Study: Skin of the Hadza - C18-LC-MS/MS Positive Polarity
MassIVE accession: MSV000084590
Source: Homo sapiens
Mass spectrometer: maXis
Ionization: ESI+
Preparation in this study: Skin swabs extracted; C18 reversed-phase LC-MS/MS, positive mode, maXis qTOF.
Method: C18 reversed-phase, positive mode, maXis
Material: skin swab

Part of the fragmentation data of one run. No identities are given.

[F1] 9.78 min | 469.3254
{"productMz": [103.065, 206.878, 288.150, 304.767, 335.182, 451.336, 454.216, 467.309, 467.360, 469.323],
 "RelativeIntensity": [120, 114, 112, 141, 114, 139, 131, 118, 114, 1000]}

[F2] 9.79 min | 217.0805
{"productMz": [80.939, 90.967, 109.875, 202.090, 217.082],
 "RelativeIntensity": [342, 183, 15, 150, 1000]}

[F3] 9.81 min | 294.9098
{"productMz": [90.966, 97.092, 149.126, 158.947, 158.978, 165.038, 172.079, 226.927, 236.136, 259.112],
 "RelativeIntensity": [497, 152, 124, 387, 134, 137, 129, 1000, 157, 137]}

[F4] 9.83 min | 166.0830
{"productMz": [80.939, 107.115, 119.956, 124.076, 125.077, 126.068, 144.164, 148.071, 149.050, 166.083],
 "RelativeIntensity": [71, 93, 88, 752, 183, 60, 61, 144, 60, 1000]}

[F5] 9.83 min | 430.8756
{"productMz": [90.969, 102.091, 121.091, 158.952, 177.093, 226.930, 261.051, 295.837, 428.262, 429.240],
 "RelativeIntensity": [374, 137, 175, 274, 132, 1000, 129, 129, 140, 385]}

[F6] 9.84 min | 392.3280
{"productMz": [107.960, 133.076, 226.932, 248.119, 331.980, 348.306, 349.333, 375.001, 375.303, 392.327],
 "RelativeIntensity": [491, 319, 356, 301, 282, 337, 337, 356, 472, 1000]}

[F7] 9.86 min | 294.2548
{"productMz": [90.969, 123.067, 152.025, 158.952, 196.082, 201.100, 205.086, 226.932, 254.092, 255.173],
 "RelativeIntensity": [1000, 258, 244, 761, 348, 301, 178, 915, 348, 211]}

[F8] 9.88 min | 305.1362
{"productMz": [129.091, 163.103, 173.048, 173.090, 183.086, 218.903, 248.127, 261.973, 303.123, 305.137],
 "RelativeIntensity": [81, 100, 86, 100, 83, 130, 88, 90, 139, 1000]}

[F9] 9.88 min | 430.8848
{"productMz": [90.972, 156.041, 158.953, 160.025, 226.936, 227.941, 294.918, 428.369, 429.255, 429.310],
 "RelativeIntensity": [182, 144, 442, 139, 1000, 164, 137, 137, 278, 255]}

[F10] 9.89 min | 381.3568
{"productMz": [91.970, 135.114, 162.895, 182.138, 303.193, 307.274, 355.980, 379.247, 379.353, 381.356],
 "RelativeIntensity": [266, 337, 286, 342, 322, 317, 307, 312, 271, 1000]}

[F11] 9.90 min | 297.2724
{"productMz": [80.940, 161.012, 167.074, 175.096, 184.879, 184.903, 209.099, 228.997, 295.267, 297.272],
 "RelativeIntensity": [129, 183, 131, 106, 136, 179, 145, 109, 152, 1000]}

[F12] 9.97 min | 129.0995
{"productMz": [98.009, 102.069, 109.013, 109.042, 111.021, 112.965, 118.033, 118.962, 124.966, 129.100],
 "RelativeIntensity": [130, 153, 202, 130, 142, 140, 174, 137, 119, 1000]}

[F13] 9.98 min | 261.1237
{"productMz": [118.968, 125.029, 133.075, 138.981, 172.977, 189.030, 189.099, 236.893, 259.111, 261.124],
 "RelativeIntensity": [343, 401, 250, 337, 221, 209, 273, 215, 227, 1000]}

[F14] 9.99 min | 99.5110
{"productMz": [78.997, 79.016, 87.002, 88.003, 88.023, 89.000, 96.008, 97.008, 97.027, 98.006],
 "RelativeIntensity": [73, 139, 133, 841, 330, 314, 80, 1000, 289, 379]}

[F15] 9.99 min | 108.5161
{"productMz": [87.002, 90.004, 90.944, 96.005, 97.931, 98.012, 105.055, 105.947],
 "RelativeIntensity": [195, 174, 115, 122, 35, 1000, 17, 139]}

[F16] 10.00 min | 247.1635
{"productMz": [102.066, 124.084, 125.084, 148.087, 188.909, 189.109, 219.943, 224.939, 232.962, 247.163],
 "RelativeIntensity": [165, 1000, 272, 142, 205, 253, 149, 153, 146, 365]}

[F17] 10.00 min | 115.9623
{"productMz": [74.937, 86.973, 93.093, 98.949, 104.004, 104.018, 105.014, 113.964, 115.962],
 "RelativeIntensity": [269, 263, 29, 363, 351, 444, 380, 187, 1000]}

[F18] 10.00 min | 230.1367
{"productMz": [102.964, 131.964, 143.993, 144.999, 146.950, 172.084, 189.109, 210.903, 214.918, 230.137],
 "RelativeIntensity": [91, 91, 109, 115, 158, 110, 91, 102, 97, 1000]}

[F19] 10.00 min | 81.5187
{"productMz": [79.016, 79.076],
 "RelativeIntensity": [1000, 25]}
